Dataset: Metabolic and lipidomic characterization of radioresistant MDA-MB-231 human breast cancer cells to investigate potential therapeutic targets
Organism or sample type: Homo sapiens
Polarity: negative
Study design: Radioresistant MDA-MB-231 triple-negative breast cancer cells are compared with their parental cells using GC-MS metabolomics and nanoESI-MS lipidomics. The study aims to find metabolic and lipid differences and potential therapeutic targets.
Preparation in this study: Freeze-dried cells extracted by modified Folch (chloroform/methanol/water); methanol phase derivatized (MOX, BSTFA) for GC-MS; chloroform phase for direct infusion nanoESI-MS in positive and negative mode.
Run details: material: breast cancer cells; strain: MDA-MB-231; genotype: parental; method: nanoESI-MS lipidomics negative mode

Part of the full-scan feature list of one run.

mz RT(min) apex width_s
607.3 1.53 2.4e3 2
609.8 1.53 2.4e3 3
560.0 1.53 2.0e3 1
550.1 1.53 2.0e3 8
614.3 1.53 1.9e3 1
640.2 1.53 1.7e3 5
552.1 1.53 1.7e3 1
592.5 1.53 1.7e3 2
600.2 1.53 1.7e3 4
581.3 1.53 1.6e3 3
539.5 1.53 1.6e3 2
569.1 1.53 1.4e3 4
758.5 1.53 1.3e3 2
634.1 1.53 1.2e3 3
655.2 1.53 9.1e2 4
1040.3 1.53 9.1e2 1
512.7 1.53 9.0e2 4
549.5 1.53 8.9e2 4
644.1 1.53 8.6e2 5
642.9 1.53 8.3e2 2
629.6 1.53 8.2e2 6
594.9 1.53 2.1e3 2
630.4 1.53 1.8e3 4
484.2 1.53 1.0e3 4
575.8 1.53 9.8e2 1
621.8 1.53 8.0e2 2
594.0 1.55 4.2e3 4
585.9 1.55 3.9e3 4
565.0 1.55 3.5e3 3
566.0 1.55 3.4e3 2
536.4 1.55 2.8e3 4
535.8 1.55 2.4e3 3
759.9 1.55 2.2e3 3
611.8 1.55 2.1e3 4
605.9 1.55 2.1e3 2
580.2 1.55 1.9e3 8
787.5 1.55 1.9e3 3
565.5 1.55 1.7e3 2
615.5 1.55 1.7e3 4
617.2 1.55 1.6e3 3
